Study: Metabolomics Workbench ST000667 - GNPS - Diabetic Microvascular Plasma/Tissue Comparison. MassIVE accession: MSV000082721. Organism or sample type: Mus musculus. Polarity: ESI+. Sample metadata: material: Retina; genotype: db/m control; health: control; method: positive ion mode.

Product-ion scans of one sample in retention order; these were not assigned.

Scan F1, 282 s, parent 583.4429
(195.0363 : 100)
(371.0549 : 88)
(583.4459 : 49)
(389.0639 : 42)
(565.0855 : 14)
(116.9682 : 9)
(329.0067 : 7)
(59.0630 : 7)
(134.9806 : 3)
(311.0015 : 2)
(268.9507 : 2)

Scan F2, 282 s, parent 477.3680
(477.3688 : 100)
(59.0640 : 97)
(417.1569 : 14)
(195.0337 : 11)
(356.9733 : 10)
(442.3477 : 7)
(217.0215 : 5)
(195.0455 : 5)
(356.9013 : 3)
(335.1843 : 3)
(305.0431 : 3)
(294.8799 : 3)

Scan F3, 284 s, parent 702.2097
(702.2094 : 100)
(371.1003 : 68)
(355.0724 : 55)
(445.1223 : 49)
(429.0939 : 37)
(223.0615 : 21)
(281.0497 : 14)
(341.0186 : 14)
(297.0786 : 11)
(266.9969 : 10)
(297.0918 : 9)
(667.1607 : 5)
(667.1814 : 5)
(657.9445 : 5)
(448.0547 : 5)
(685.1924 : 4)
(371.1383 : 3)
(519.1582 : 3)

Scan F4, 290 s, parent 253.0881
(195.0360 : 100)
(116.9683 : 68)
(59.0634 : 40)
(253.0898 : 11)
(134.9791 : 6)
(152.9885 : 3)
(88.9369 : 3)
(114.9524 : 2)
(92.9316 : 1)

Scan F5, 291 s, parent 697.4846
(503.4582 : 100)
(430.3637 : 12)
(503.4954 : 5)
(279.0989 : 4)
(59.0627 : 1)

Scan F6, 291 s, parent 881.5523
(696.5049 : 100)
(695.4989 : 11)
(386.2755 : 1)

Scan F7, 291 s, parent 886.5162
(886.5238 : 100)
(696.4996 : 50)
(695.4995 : 35)
(387.2886 : 24)
(385.2669 : 9)
(799.4950 : 8)
(701.5047 : 7)
(851.5372 : 5)
(385.2852 : 4)
(869.5472 : 3)
(192.0247 : 1)

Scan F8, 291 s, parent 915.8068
(915.8073 : 100)
(517.4802 : 15)
(59.0621 : 2)

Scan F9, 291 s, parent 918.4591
(918.4536 : 100)
(503.1826 : 69)
(831.4318 : 28)
(521.2004 : 4)
(901.4384 : 2)
(367.1990 : 2)
(590.2182 : 1)

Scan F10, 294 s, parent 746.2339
(746.2286 : 100)
(737.4253 : 70)
(274.0924 : 61)
(292.1024 : 46)
(548.5411 : 44)
(728.4247 : 29)
(711.5874 : 29)
(549.5248 : 24)
(275.0978 : 24)
(518.4816 : 23)
(264.2684 : 22)
(710.6000 : 19)
(549.5527 : 19)
(517.4634 : 19)
(265.2677 : 17)
(729.6029 : 17)
(530.5327 : 16)
(293.0999 : 16)

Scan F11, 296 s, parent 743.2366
(743.2396 : 100)
(517.4847 : 22)
(59.0624 : 11)
(636.9276 : 4)
(341.3030 : 3)
(740.8847 : 2)
(444.3842 : 1)

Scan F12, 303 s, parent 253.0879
(195.0356 : 100)
(116.9682 : 68)
(59.0634 : 46)
(253.0882 : 11)
(134.9782 : 7)
(152.9900 : 3)
(114.9526 : 2)
(88.9373 : 2)

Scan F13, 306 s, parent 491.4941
(491.4932 : 100)
(59.0625 : 24)
(418.3990 : 14)
(474.4701 : 8)
(195.0331 : 4)
(379.1721 : 4)
(123.1210 : 4)
(58.0703 : 3)
(435.2190 : 2)
(335.3253 : 2)
(353.2120 : 1)
(317.1069 : 1)
(299.0234 : 1)
(237.0818 : 1)
(474.1517 : 1)
(474.2162 : 1)
(474.3145 : 1)
(113.0599 : 1)

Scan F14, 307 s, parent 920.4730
(920.4697 : 100)
(505.1985 : 84)
(833.4348 : 30)
(903.3518 : 23)
(503.1793 : 8)
(833.4651 : 5)
(532.4841 : 5)
(531.4824 : 4)
(903.5379 : 4)
(726.5272 : 2)
(917.5263 : 2)
(577.5165 : 2)
(523.2142 : 1)
(503.5837 : 1)
(504.1902 : 1)
(367.1939 : 1)
(541.2258 : 1)
(532.5056 : 1)

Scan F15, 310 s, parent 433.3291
(149.0237 : 100)
(239.0030 : 61)
(195.0351 : 46)
(71.0874 : 38)
(85.1018 : 35)
(275.1693 : 29)
(239.0861 : 23)
(57.0729 : 18)
(373.0269 : 17)
(289.1702 : 16)
(330.9697 : 16)
(127.1468 : 15)
(146.8797 : 12)
(314.9807 : 11)
(217.0166 : 11)
(238.0898 : 10)
(312.9551 : 9)
(263.0453 : 8)

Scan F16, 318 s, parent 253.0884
(195.0364 : 100)
(116.9681 : 75)
(59.0634 : 45)
(253.0917 : 9)
(134.9789 : 6)
(114.9519 : 3)
(88.9371 : 3)
(152.9886 : 2)

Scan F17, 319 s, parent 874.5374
(874.5311 : 100)
(815.4688 : 16)
(689.6548 : 14)
(691.4648 : 12)
(689.6368 : 10)
(519.5070 : 7)
(520.4999 : 7)
(691.5052 : 7)
(519.4816 : 7)
(446.4077 : 6)
(575.4953 : 5)
(815.4448 : 5)
(577.5268 : 5)
(828.5848 : 5)
(601.5231 : 4)
(662.1400 : 3)
(669.4614 : 2)
(669.4870 : 2)

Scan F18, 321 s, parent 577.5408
(519.4872 : 100)
(195.0321 : 4)
(446.3981 : 3)
(383.3369 : 3)
(560.3632 : 3)
(517.0784 : 3)
(123.1166 : 2)
(517.1137 : 2)
(517.2036 : 1)
(195.0477 : 1)

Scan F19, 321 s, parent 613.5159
(519.4883 : 100)
(356.0683 : 19)
(282.0507 : 16)
(281.0519 : 15)
(298.0837 : 12)
(596.1307 : 11)
(355.0678 : 9)
(297.0778 : 8)
(613.5249 : 8)
(223.0659 : 7)
(446.3928 : 6)
(300.0613 : 5)
(374.0854 : 4)
(224.0653 : 4)
(380.3560 : 4)
(297.0929 : 4)
(517.4626 : 3)
(207.0344 : 3)

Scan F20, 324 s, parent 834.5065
(834.5030 : 100)
(693.4845 : 88)
(649.5143 : 17)
(385.2766 : 1)

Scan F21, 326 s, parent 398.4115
(59.0631 : 100)
(398.4117 : 29)
(340.3588 : 16)
(381.3706 : 1)
(363.3668 : 1)
(381.3492 : 1)

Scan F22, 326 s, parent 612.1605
(355.0703 : 100)
(281.0504 : 90)
(297.0828 : 62)
(612.1639 : 45)
(223.0650 : 24)
(299.0670 : 17)
(265.0206 : 11)
(373.0918 : 11)
(267.0029 : 11)
(207.0366 : 9)
(595.1324 : 8)
(595.1600 : 8)
(371.1025 : 7)
(472.4258 : 3)

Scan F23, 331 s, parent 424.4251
(59.0633 : 100)
(239.1517 : 59)
(407.3324 : 31)
(424.4258 : 18)
(177.1112 : 16)
(89.0608 : 14)
(407.2574 : 10)
(149.0244 : 4)
(133.0865 : 3)

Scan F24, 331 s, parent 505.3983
(505.3971 : 100)
(59.0620 : 32)
(195.0358 : 11)
(59.0685 : 6)
(444.9787 : 4)

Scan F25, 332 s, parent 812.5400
(754.5330 : 100)
(812.5289 : 81)
(623.4968 : 79)
(627.5206 : 60)
(184.0703 : 24)
(627.5452 : 15)
(626.5146 : 12)
(671.4741 : 9)
(671.5016 : 6)
(795.5121 : 6)
(625.5075 : 5)
(752.1142 : 3)
(670.4766 : 3)
(363.2754 : 3)
(340.2954 : 2)
(176.1696 : 1)

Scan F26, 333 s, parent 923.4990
(923.4907 : 100)
(725.5544 : 50)
(879.5680 : 32)
(878.5834 : 10)
(534.5167 : 4)
(878.5691 : 4)
(725.5289 : 3)
(508.2181 : 3)
(175.1595 : 2)
(619.2650 : 2)
(475.2046 : 1)

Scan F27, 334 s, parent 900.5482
(900.5488 : 100)
(717.4824 : 19)
(841.4744 : 18)
(695.5007 : 1)
(897.6512 : 1)
(513.2352 : 1)

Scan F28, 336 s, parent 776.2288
(776.2336 : 100)
(355.0697 : 48)
(371.1012 : 42)
(445.1201 : 28)
(429.0857 : 23)
(503.1049 : 20)
(341.0179 : 19)
(281.0499 : 17)
(741.1978 : 16)
(223.0605 : 8)
(389.1067 : 7)
(297.0827 : 6)
(266.9986 : 5)
(415.0393 : 4)
(299.0621 : 3)
(519.1413 : 3)
(359.0331 : 3)
(285.0103 : 2)

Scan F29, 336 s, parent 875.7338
(690.6449 : 100)
(578.5193 : 40)
(690.6175 : 28)
(604.5410 : 20)
(602.5344 : 18)
(602.5049 : 16)
(855.5806 : 16)
(858.7394 : 12)
(817.5530 : 11)
(817.6739 : 11)
(576.4789 : 10)
(576.5026 : 10)
(601.5206 : 7)
(575.5322 : 6)
(575.5102 : 3)
(71.0875 : 1)

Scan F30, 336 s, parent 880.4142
(184.0732 : 100)
(185.0763 : 20)
(695.5032 : 8)
(186.0779 : 5)
(877.7489 : 3)
(124.9996 : 3)

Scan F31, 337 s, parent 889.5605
(878.5618 : 100)
(841.4742 : 15)
(717.4822 : 15)
(184.0726 : 12)
(889.5610 : 9)
(880.5710 : 7)
(881.5748 : 3)
(882.5840 : 2)
(879.5864 : 2)
(879.5627 : 2)
(881.6028 : 2)
(550.3322 : 1)
(831.5806 : 1)

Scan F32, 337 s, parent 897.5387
(897.5466 : 100)
(550.3309 : 20)
(881.5719 : 17)
(879.5754 : 10)
(878.5541 : 10)
(880.5983 : 8)
(880.5617 : 6)
(712.2742 : 4)
(184.0735 : 4)
(733.4248 : 3)
(695.5035 : 3)
(185.0779 : 2)
(367.1926 : 2)
(878.6013 : 2)
(879.6160 : 1)
(491.2556 : 1)
(386.2010 : 1)
(880.6271 : 1)

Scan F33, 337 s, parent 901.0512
(717.4844 : 100)
(841.4771 : 71)
(695.5001 : 7)
(601.5189 : 6)
(901.0535 : 5)
(842.4775 : 5)
(718.4838 : 3)
(513.2316 : 3)
(603.5386 : 2)
(146.9812 : 2)

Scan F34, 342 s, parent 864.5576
(695.5034 : 100)
(806.5617 : 42)
(854.5667 : 10)
(675.5504 : 9)
(184.0727 : 9)
(503.1862 : 6)
(805.5565 : 6)
(854.6285 : 4)
(170.0602 : 3)
(855.5678 : 2)
(675.5176 : 2)
(587.5319 : 2)
(847.5447 : 2)
(487.2283 : 2)
(856.6061 : 2)
(855.5908 : 2)
(119.0868 : 1)
(185.0744 : 1)

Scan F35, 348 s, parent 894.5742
(894.5729 : 100)
(836.5204 : 99)
(695.5018 : 91)
(385.2714 : 1)

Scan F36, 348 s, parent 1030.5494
(836.5231 : 100)
(695.5049 : 93)
(1030.5522 : 68)
(972.3815 : 25)
(195.0355 : 5)
(970.5015 : 2)
(972.3351 : 1)
(116.9717 : 1)
(695.5802 : 1)

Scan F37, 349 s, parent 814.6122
(756.5516 : 100)
(673.5105 : 46)
(184.0725 : 16)
(814.6002 : 14)
(672.5087 : 6)
(625.5167 : 4)
(629.5479 : 3)
(671.4880 : 2)
(387.2787 : 2)
(386.2779 : 2)
(703.5818 : 2)
(756.4925 : 1)
(725.5715 : 1)
(385.2768 : 1)
(671.5211 : 1)

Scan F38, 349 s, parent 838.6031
(780.5505 : 100)
(697.5074 : 97)
(696.5047 : 12)
(184.0726 : 11)
(695.4935 : 6)

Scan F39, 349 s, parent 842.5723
(842.5800 : 100)
(784.5531 : 20)
(697.5035 : 11)
(701.5089 : 10)
(783.5426 : 10)
(811.5153 : 10)
(780.5292 : 8)
(784.6022 : 7)
(725.5510 : 6)
(59.0635 : 5)
(184.0738 : 5)
(804.5184 : 3)
(782.5375 : 3)
(695.4949 : 3)
(695.5190 : 2)
(148.0350 : 1)

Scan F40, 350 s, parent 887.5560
(887.5601 : 100)
(702.5510 : 95)
(725.5577 : 19)
(701.5450 : 9)
(781.5305 : 8)
(802.5496 : 6)
(857.4844 : 5)
(763.5094 : 5)
(781.5043 : 5)
(627.5413 : 5)
(825.5278 : 4)
(870.3916 : 4)
(827.5198 : 4)
(184.0724 : 3)
(856.4911 : 3)
(542.4942 : 2)
(835.4698 : 2)
(802.5145 : 2)

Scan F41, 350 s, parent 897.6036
(703.5726 : 100)
(897.6019 : 20)
(184.0726 : 18)

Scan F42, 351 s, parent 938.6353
(880.5776 : 100)
(753.5735 : 13)
(184.0728 : 6)
(752.5653 : 2)
(878.5444 : 1)

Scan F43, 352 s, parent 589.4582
(589.4580 : 100)
(59.0632 : 15)
(395.0714 : 12)
(201.0447 : 5)
(472.4103 : 3)
(531.4188 : 2)
(531.4992 : 2)
(478.0898 : 1)
(299.2510 : 1)
(445.0349 : 1)
(195.0326 : 1)

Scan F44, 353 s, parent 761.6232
(703.5727 : 100)
(184.0731 : 27)
(761.6255 : 11)

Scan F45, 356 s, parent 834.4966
(834.5087 : 100)
(649.5180 : 35)
(693.4819 : 18)
(184.0736 : 7)
(791.4697 : 5)
(728.5091 : 2)
(810.4899 : 2)
(791.4316 : 2)
(672.4885 : 1)
(530.2636 : 1)
(802.9937 : 1)
(371.1043 : 1)
(671.5145 : 1)
(651.5159 : 1)
(747.4736 : 1)
(791.4200 : 1)
(185.0796 : 1)
(671.4926 : 1)

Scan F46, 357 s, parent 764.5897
(706.5345 : 100)
(184.0734 : 19)
(623.4948 : 14)
(579.5232 : 7)
(578.5192 : 2)
(622.4846 : 1)
(577.5166 : 1)

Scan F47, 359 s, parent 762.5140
(577.5145 : 100)
(762.5152 : 80)
(621.4849 : 40)
(184.0742 : 2)
(313.2734 : 2)
(526.3242 : 1)
(339.2915 : 1)
(352.2838 : 1)

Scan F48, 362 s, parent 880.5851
(880.5810 : 100)
(695.4965 : 19)
(603.5337 : 14)
(184.0728 : 14)
(822.5976 : 7)
(793.4735 : 5)
(806.5531 : 1)
(863.5652 : 1)
(385.2713 : 1)
(806.5952 : 1)
(836.5466 : 1)
(568.3365 : 1)
(877.7109 : 1)
(776.5320 : 1)
(863.6096 : 1)

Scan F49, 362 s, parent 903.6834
(886.3745 : 100)
(627.5325 : 78)
(604.5400 : 45)
(603.5253 : 32)
(845.6005 : 26)
(886.7977 : 13)
(887.5392 : 11)
(844.4966 : 10)
(768.2841 : 10)
(887.5831 : 9)
(845.4977 : 7)
(628.5294 : 7)
(627.5633 : 6)
(903.6740 : 5)
(845.5633 : 5)
(630.5541 : 4)
(626.5205 : 4)
(602.5076 : 4)

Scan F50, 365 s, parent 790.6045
(732.5530 : 100)
(790.6026 : 18)
(184.0734 : 15)
(369.3511 : 4)
(649.5135 : 3)
(605.5443 : 2)
(404.3884 : 1)

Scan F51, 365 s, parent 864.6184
(806.5668 : 100)
(864.6198 : 13)
(184.0737 : 10)
(803.9749 : 1)

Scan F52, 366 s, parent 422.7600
(367.1949 : 100)
(422.7626 : 31)
(419.2585 : 15)
(295.1921 : 10)
(124.9972 : 5)
(231.0709 : 2)
(219.0784 : 2)
(86.0959 : 1)
(86.1014 : 1)
(179.0366 : 1)

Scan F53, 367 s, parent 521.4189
(465.3704 : 100)
(433.3300 : 92)
(181.0511 : 46)
(465.3462 : 45)
(521.4173 : 44)
(153.0547 : 17)
(121.0370 : 16)
(163.0410 : 11)
(213.0809 : 9)
(121.0277 : 7)
(195.0386 : 4)

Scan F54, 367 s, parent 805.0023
(184.0759 : 100)
(802.4542 : 49)
(745.4947 : 35)
(549.5026 : 10)

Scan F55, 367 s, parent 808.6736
(184.0735 : 100)
(185.0763 : 42)
(186.0778 : 17)
(805.9702 : 12)
(125.0002 : 4)

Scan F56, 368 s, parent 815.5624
(674.5200 : 100)
(806.5658 : 63)
(807.5695 : 46)
(673.5137 : 10)
(184.0734 : 10)
(630.5411 : 4)
(629.5373 : 1)
(628.5375 : 1)

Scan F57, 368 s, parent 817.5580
(806.5657 : 100)
(817.5494 : 59)
(676.5242 : 40)
(759.5701 : 18)
(769.4755 : 17)
(184.0735 : 15)
(645.4852 : 12)
(674.5221 : 11)
(628.5314 : 10)
(675.5191 : 10)
(808.5726 : 4)
(807.5765 : 4)
(809.5656 : 3)
(627.5367 : 2)
(810.5944 : 2)
(673.5256 : 2)
(513.2366 : 2)
(758.5891 : 2)

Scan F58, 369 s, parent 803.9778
(783.5668 : 100)
(782.5652 : 94)
(184.0732 : 64)
(784.5826 : 13)
(758.5691 : 5)
(745.5703 : 5)
(758.5322 : 4)
(185.0749 : 4)
(787.4531 : 2)
(688.6311 : 2)
(732.5444 : 2)
(367.1936 : 2)
(781.0970 : 1)
(745.5322 : 1)
(743.5815 : 1)

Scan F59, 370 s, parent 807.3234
(184.0738 : 100)
(185.0762 : 5)
(125.0000 : 4)
(86.0977 : 2)
(804.9733 : 2)
(803.9742 : 1)

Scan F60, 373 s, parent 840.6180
(782.5659 : 100)
(840.6183 : 14)
(184.0729 : 11)
(655.5486 : 2)

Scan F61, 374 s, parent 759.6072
(184.0733 : 100)
(185.0762 : 28)
(757.1295 : 8)
(125.0002 : 4)
(86.0980 : 2)

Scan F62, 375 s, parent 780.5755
(721.4729 : 100)
(597.4818 : 72)
(575.5000 : 18)
(591.5304 : 15)
(722.5518 : 14)
(146.9814 : 10)
(759.5673 : 8)
(184.0724 : 7)
(760.5684 : 5)
(778.0272 : 4)
(758.5687 : 4)

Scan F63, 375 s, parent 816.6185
(758.5656 : 100)
(816.6175 : 14)
(184.0732 : 14)
(627.5303 : 2)
(782.5651 : 1)

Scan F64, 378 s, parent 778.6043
(720.5514 : 100)
(623.5003 : 49)
(184.0730 : 23)

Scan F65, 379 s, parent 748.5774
(361.2729 : 100)
(388.2607 : 69)
(607.5094 : 66)
(184.0733 : 59)
(690.5409 : 35)
(185.0776 : 13)
(484.2800 : 9)
(387.2906 : 6)
(203.1815 : 6)
(186.0769 : 5)
(330.2839 : 4)
(269.2250 : 4)
(187.1494 : 4)

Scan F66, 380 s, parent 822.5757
(822.5685 : 100)
(623.5013 : 40)
(764.5211 : 35)
(637.5499 : 13)
(184.0724 : 4)
(763.4578 : 2)
(59.0634 : 1)
(762.4624 : 1)
(804.5118 : 1)
(185.0790 : 1)
(813.5156 : 1)

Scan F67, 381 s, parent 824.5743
(824.5697 : 100)
(651.5337 : 77)
(766.5378 : 41)
(625.5116 : 25)
(639.5629 : 11)
(624.5049 : 8)
(623.5121 : 7)
(790.5428 : 4)
(807.5745 : 4)
(765.4933 : 4)
(807.5410 : 4)
(806.5654 : 3)
(649.5203 : 3)
(184.0785 : 3)
(791.5522 : 2)
(765.5215 : 2)
(639.5923 : 2)
(637.5811 : 2)

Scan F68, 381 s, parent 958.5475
(958.5536 : 100)
(764.5190 : 86)
(623.5001 : 84)
(914.5412 : 9)
(898.4919 : 7)
(764.5707 : 7)
(195.0331 : 4)
(785.4470 : 4)
(900.5923 : 3)
(900.6232 : 3)
(898.4602 : 3)
(834.5145 : 1)

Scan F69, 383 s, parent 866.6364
(808.5807 : 100)
(866.6341 : 21)
(184.0734 : 11)
(725.5463 : 2)
(681.5721 : 1)

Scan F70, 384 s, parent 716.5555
(716.5486 : 100)
(575.5009 : 63)
(184.0741 : 23)
(476.3115 : 1)

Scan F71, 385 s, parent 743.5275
(743.5275 : 100)
(602.5113 : 97)
(600.5063 : 23)
(601.5106 : 22)
(599.5007 : 10)
(628.5324 : 8)
(314.2751 : 6)
(184.0723 : 5)
(313.2730 : 5)
(316.2848 : 3)
(549.5287 : 3)
(315.2853 : 2)
(726.5239 : 2)
(561.5271 : 1)
(332.2857 : 1)
(363.2842 : 1)

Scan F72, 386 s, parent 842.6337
(784.5825 : 100)
(842.6314 : 22)
(184.0737 : 11)
(783.4903 : 3)
(659.4996 : 2)

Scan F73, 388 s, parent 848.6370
(790.5682 : 100)
(649.5142 : 20)
(184.0735 : 16)
(575.5018 : 8)
(651.5253 : 4)
(577.5129 : 4)
(549.4805 : 3)
(831.5964 : 2)
(550.3114 : 1)
(185.0721 : 1)
(551.4983 : 1)
(789.5128 : 1)
(788.4802 : 1)

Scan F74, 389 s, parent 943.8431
(885.6155 : 100)
(943.8322 : 32)
(884.6008 : 8)
(184.0742 : 6)
(883.5518 : 1)
(59.0618 : 1)
(755.6028 : 1)
(749.5205 : 1)
(749.5602 : 1)
